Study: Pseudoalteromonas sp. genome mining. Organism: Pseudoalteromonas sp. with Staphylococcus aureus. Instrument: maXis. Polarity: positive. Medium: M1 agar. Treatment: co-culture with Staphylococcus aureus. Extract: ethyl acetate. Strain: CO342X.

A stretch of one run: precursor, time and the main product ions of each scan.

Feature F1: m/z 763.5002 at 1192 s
strong (>30%): 115.0776 117.0883 123.1143 124.0780 146.0925 157.0964 169.0720 174.1219 177.1080 185.1211 221.1439 233.1753 235.1449 313.7184 447.2855 467.3138 497.3311 505.3347 506.3400 525.3483 563.3715 612.9038 621.4222 622.4379 679.4512 680.4552 761.4970 761.5486 761.7342 761.8375
medium (5-30%): 103.1216 175.1339 191.1470 329.1014 389.2616 473.9643

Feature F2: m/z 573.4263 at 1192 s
strong (>30%): 283.0299 319.2187 537.3298 539.2471
medium (5-30%): 95.0792 101.0649 117.0906 146.0674 187.1001 218.1282 229.0386 237.0808 249.2238 260.1206 268.0328 285.0391 285.2387 289.1557 317.1243 319.1872 320.2271 337.0726 353.2626 360.2351 373.2317 382.2707 431.3333 475.2922 475.3293 519.0123 540.2848 544.3561 567.3212 570.7371 570.9921 571.2247

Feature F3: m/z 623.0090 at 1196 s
strong (>30%): 477.9866 540.0060 558.0190
medium (5-30%): 166.0828 269.9318 289.9402 290.9230 291.9369 331.9524 351.9581 391.9746 393.9730 413.9755 415.9720 455.9857 457.9840 475.9915 478.9882 541.0038 559.0187
weak (<5%): 123.9959 125.9879 208.9593 247.9308 268.9856 274.9261 287.9472 309.9488 329.9528 353.9494 354.9377 373.9698 395.9669 411.9789 541.3104 559.3201

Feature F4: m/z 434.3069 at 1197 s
strong (>30%): 136.0726 165.0507
medium (5-30%): 103.0092 104.0516 119.0508 123.0437 137.0733 138.0718 140.1037 148.0430 153.1663 158.9740 165.0927 182.0748 182.1299 184.1094 191.1378 206.1087 217.0706 221.1557 222.1431 223.1481 228.0831 229.0574 234.1143 245.1078 249.1562 250.1509 315.1961 387.1871 389.1888 390.2299 391.1658 431.2769 432.2563 432.3336

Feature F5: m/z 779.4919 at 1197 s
strong (>30%): 115.0764 117.0894 146.0925 168.1068 175.1290 177.1072 190.1178 233.1704 238.9634 254.9586 270.9884 313.1888 355.0605 356.0612 381.2522 389.2393 409.2661 409.7675 467.3294 496.8309 505.3311 563.3730 563.4075 564.3802 583.3818 641.4224 679.4618 680.4574 737.5101 759.5616 776.8541 777.5086
medium (5-30%): 187.1265 328.1956 431.2558 776.5089

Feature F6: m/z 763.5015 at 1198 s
strong (>30%): 102.0623 109.0699 117.0886 124.0823 131.0836 133.0894 153.1000 157.1006 177.1086 186.1229 197.0788 206.1335 221.1391 225.0404 296.1630 313.1992 351.2225 372.2428 389.2436 390.2454 429.2965 447.2856 448.2854 467.3022 493.3273 505.3275 519.7264 525.3442 555.3621 563.3771 587.5598 588.3788 612.4184 621.4202 737.4959 761.9673

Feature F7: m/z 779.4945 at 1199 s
strong (>30%): 146.0900 153.0983 168.1025 175.1295 186.1200 197.0756 210.1169 212.1308 230.1322 233.1725 244.1725 255.1523 256.9704 331.1954 348.9613 351.2206 380.2401 389.2478 409.2628 429.2752 447.2963 467.3064 496.3235 525.3503 554.3706 563.3834 583.3859 603.3916 641.9131 679.4580 737.5033 759.5673 760.5743 776.1704 776.5187 777.5097

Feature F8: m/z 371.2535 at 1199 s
strong (>30%): 136.1097 353.2555
medium (5-30%): 95.0839 110.1002 130.0645 134.0960 136.0744 137.1165 149.0772 149.0966 150.0856 150.1243 160.0755 162.0917 172.1192 191.1088 192.1653 206.1426 209.0151 214.1539 221.2127 227.1105 241.1237 260.2018 261.2052 266.9955 325.2630 354.2592 355.0614 369.4345
weak (<5%): 124.1117 216.1255 268.9716 279.1781 285.0884 311.1921

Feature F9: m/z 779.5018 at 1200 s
strong (>30%): 102.0646 117.0929 146.0888 157.1036 186.1224 199.1226 238.9776 248.1673 252.9842 256.9750 274.9934 389.2516 429.2754 438.2734 438.7956 467.8075 496.3244 496.8343 503.3195 505.3341 521.2388 563.3780 621.4197 737.5056 759.5481 776.4912 777.5151
medium (5-30%): 238.9593 254.9521 255.1675 351.2246 390.2523 447.2963 525.0870 679.4837 742.4972

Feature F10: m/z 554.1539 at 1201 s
strong (>30%): 223.0605 225.0410 266.9995 281.0505 285.0083 299.0583 355.0721 356.0674
medium (5-30%): 167.0492 207.0307 224.0574 226.0394 227.0417 229.0485 267.9984 268.9785 273.1669 282.0493 283.0427 286.0098 287.0012 296.2956 300.0595 301.0538 341.0109 357.0684 358.0703 359.0233 371.0965 373.0993 499.2439 550.6255 551.2939 551.3633 551.6529 552.6317

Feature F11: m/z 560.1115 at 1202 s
strong (>30%): 131.0043 147.0055 176.0559 227.0467 251.0514 284.0518 292.2014 300.0602 301.2057 343.2223 386.2670 398.2497 447.3743 503.2774 518.2624 521.2343 522.2492 523.2670 557.3569
medium (5-30%): 184.8900 250.9635 252.0322 275.1306 319.1375 439.2625 443.4172 501.2509 512.3091 513.3878 525.3494

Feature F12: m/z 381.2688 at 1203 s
strong (>30%): 234.1103 291.1670 336.2281
medium (5-30%): 112.0680 121.0995 126.0871 149.0589 178.0838 180.1066 182.1239 206.0759 206.1116 207.1194 235.1078 236.1285 259.1311 263.1754 264.8425 279.1694 292.1746 306.2094 309.1940 337.2294 351.1658 379.2113
weak (<5%): 98.0951 108.0879 152.0820 157.1261 168.1027 177.1603 225.1567 265.1889 304.1935 308.2298 338.3400

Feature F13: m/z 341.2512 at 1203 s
strong (>30%): 109.0939 121.0989 124.0718 136.0727 160.0765 163.1313 164.0698 171.1016 184.9816 187.1772 189.1376 208.0825 212.9949 235.0968 280.2040 282.2258 291.1857 294.1726 295.1573 315.1718 322.2685 339.1623 339.2311

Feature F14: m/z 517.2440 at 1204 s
strong (>30%): 499.2590 515.3550
medium (5-30%): 131.0082 138.9020 182.9174 200.1319 206.0419 207.0663 219.1184 221.1826 243.8496 253.1545 253.1907 254.8256 260.2035 262.1111 263.0861 273.0816 273.1179 283.0559 299.0981 335.1943 355.1230 362.1639 400.2239 445.2845 455.2780 457.2457 469.3035 471.2588 473.2669 477.2345 482.2430 498.2291 500.2585 515.2692

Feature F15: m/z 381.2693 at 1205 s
strong (>30%): 234.1099 291.1685 336.2279
medium (5-30%): 112.0710 126.0916 152.0652 177.1686 178.0799 180.0781 194.0760 194.9420 205.1272 206.1197 208.1010 219.0571 225.1554 235.1374 236.1326 261.0734 263.1088 263.1366 263.1659 279.1719 292.1277 292.1757 307.1906 321.2492 322.2203 334.2104 337.2234 344.2148
weak (<5%): 175.0321 205.0775 221.1520 250.1182 265.1599

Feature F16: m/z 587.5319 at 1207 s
strong (>30%): 129.0861 139.1061 164.9947 191.1392 205.0427 227.0640 233.1703 240.9159 243.1678 249.1464 359.1992 379.2381 385.1698 399.2847 411.1801 521.2428 524.3342 545.3605 558.0184 585.3870 585.5889 585.7206
medium (5-30%): 163.9939 222.1062 226.0514 279.2237 313.1970 329.2983 331.2131 333.2394 585.5568

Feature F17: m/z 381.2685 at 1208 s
strong (>30%): 225.1568 234.1112 291.1687 336.2259
medium (5-30%): 112.0733 112.1001 114.0867 126.0880 139.1043 155.0602 167.0954 176.0558 178.0887 178.1206 179.1296 180.1016 192.0604 206.0790 207.1087 233.1211 236.1288 263.1331 263.1779 264.1426 289.8460 292.1600 292.1827 293.1845 318.2737 322.2146 334.1808 336.2776 337.2245 338.1977 353.2859 379.3085

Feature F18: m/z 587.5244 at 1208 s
strong (>30%): 135.1034 137.1260 161.0203 189.0330 192.0617 216.9202 231.0584 251.0253 256.9722 260.9196 298.9918 326.9151 333.2263 366.2283 379.0343 394.2435 447.3157 455.2282 455.9499 459.2278 479.2936 504.2904 519.2111 521.2408 523.2490 523.2922 524.2361 541.2648 554.3528 561.3369 566.4549 569.8753 572.3814 585.2602 585.3779 585.4453

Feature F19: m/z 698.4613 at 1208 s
strong (>30%): 173.1541 175.1252 177.1105 185.1289 188.1023 215.1391 219.1087 221.1322 225.8099 226.9458 232.1945 331.2212 358.9431 371.2386 376.9700 377.2579 438.2913 445.2729 459.2936 467.2998 497.3613 523.2582 554.3689 575.3623 583.8940 642.9200 678.4487 681.4543 686.6777 695.2167 695.3889 695.7256 695.9990

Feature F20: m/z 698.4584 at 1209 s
strong (>30%): 132.9841 141.0498 166.0914 173.1528 175.0993 177.1056 185.1335 188.1011 210.1186 221.1430 226.9479 251.0326 273.1543 294.9359 298.1883 343.2361 347.9704 352.2219 355.0728 361.8875 380.2458 409.2713 486.3058 496.3356 503.6733 505.3302 525.8879 534.0293 583.4111 603.4016 655.4045 673.7667 679.4582 686.8419 695.4631 696.4990

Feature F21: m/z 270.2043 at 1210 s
strong (>30%): 167.1156 168.1001 225.1575
medium (5-30%): 98.0537 126.0867 140.1050 144.0856 149.1021 169.1028 170.9899 207.1523 209.1253 226.1451 227.1453
weak (<5%): 99.0633 123.0698 127.0904 136.1203 140.0793 142.0880 152.1117 168.1384 170.0848 176.1075 181.1131 189.0998 194.1196 197.1277 208.1322 208.1532 217.0856 226.1046

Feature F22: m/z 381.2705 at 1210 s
strong (>30%): 225.1589 279.1678 291.1714 336.2287 379.1930
medium (5-30%): 126.0928 136.0574 157.1267 168.1064 176.0660 178.0783 179.0857 195.0382 197.1208 213.1258 224.0922 230.0680 236.1081 252.0900 252.1493 263.1543 279.1427 280.1605 308.1965 320.1846 321.1749 323.1833 337.2190 338.1732 351.2086 379.1501 379.2458

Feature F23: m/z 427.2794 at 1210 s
strong (>30%): 103.0889 125.0976 131.0095 134.0910 158.9685 161.9984 164.9955 175.1262 231.0765 242.9236 251.0273 298.1684 299.1630 303.2202 309.3264 337.2054 352.3591 381.2747 382.2417 384.2476 387.2884 389.2766 409.2812 425.2144 425.2741
medium (5-30%): 175.0176 185.1150 205.0735 266.1175 316.1227 325.1663 383.3193

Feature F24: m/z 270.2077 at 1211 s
strong (>30%): 168.0994 225.1586
medium (5-30%): 98.0587 112.0791 126.0904 138.0834 140.1033 141.1131 166.1113 167.1194 169.0853 179.1157 180.1278 197.1304 207.1445 215.1471 226.1491 227.1456
weak (<5%): 121.0930 239.1470 255.1383

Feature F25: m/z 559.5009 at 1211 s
strong (>30%): 158.9617 218.9153 226.9512 521.2354 556.2479
medium (5-30%): 129.0955 142.0549 145.0247 203.1797 204.9753 208.8949 216.9199 219.0891 238.1353 243.1742 251.0302 262.0781 271.2148 286.0231 296.9850 301.0550 353.1452 376.2383 379.1748 409.2709 458.3181 474.2824 493.0463 501.4530 502.2760 503.2942 522.2202 524.3247 548.9760 557.2484 557.3591

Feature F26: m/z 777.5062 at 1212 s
strong (>30%): 115.0728 149.0912 175.0370 175.1333 177.1075 179.8429 186.1406 197.0788 212.1281 235.1631 256.9650 283.8484 342.2132 355.0753 380.2295 380.2613 389.2420 398.2295 409.2563 409.2888 430.9068 496.3098 644.0242 720.5043 737.4930 758.0097 758.5112 759.5617 775.1828 775.5134

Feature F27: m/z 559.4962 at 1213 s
strong (>30%): 158.9588 216.9223 218.9180 226.9505 267.0098
medium (5-30%): 136.0606 146.0728 150.9300 160.9516 172.0180 176.0751 197.1017 227.0273 255.0666 277.1768 287.0959 299.0379 307.1809 312.1935 359.2124 362.9144 372.1171 387.1271 397.1854 407.2069 427.2136 515.3394 518.3058 521.2120 522.2772

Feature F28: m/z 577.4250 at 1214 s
strong (>30%): 295.1893 574.4625 574.5159 575.4073 575.4427 575.5065
medium (5-30%): 129.9857 131.0048 163.0258 166.0902 190.9176 191.0761 200.9424 208.8854 216.9250 237.1351 244.9234 247.0288 251.0334 253.1431 291.2023 296.3265 300.1820 309.2157 315.1597 317.2002 320.2280 341.1854 389.2212 406.1834 439.1472 475.9547 509.9846 521.2314 539.2444 540.2574

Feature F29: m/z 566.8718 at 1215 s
strong (>30%): 158.9634 226.9487 282.2817
medium (5-30%): 119.0387 227.9585 243.0290 283.2825 299.3032 300.3153 309.0810 310.3042
weak (<5%): 117.0881 137.0931 158.8476 159.9670 176.0960 211.1338 243.9406 263.1959 274.2038 308.1793 309.3157 311.3381 326.0449 328.3304 337.2356 351.1479 406.1980 431.2038 451.2309 451.2670 499.3197 506.3346 562.1291 564.5717 565.3572

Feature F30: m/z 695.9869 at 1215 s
strong (>30%): 216.9189 226.9474 693.4666
medium (5-30%): 115.1124 158.9647 173.1509 177.1080 185.1346 218.9170 231.2033 232.2001 233.1668 255.1595 294.9419 352.8951 354.8951 362.9302 389.2502 413.4984 420.8799 430.9089 671.7689 692.2305 692.3611 692.4689 692.7896 693.1179 693.5440 693.7208 693.8110 694.1252
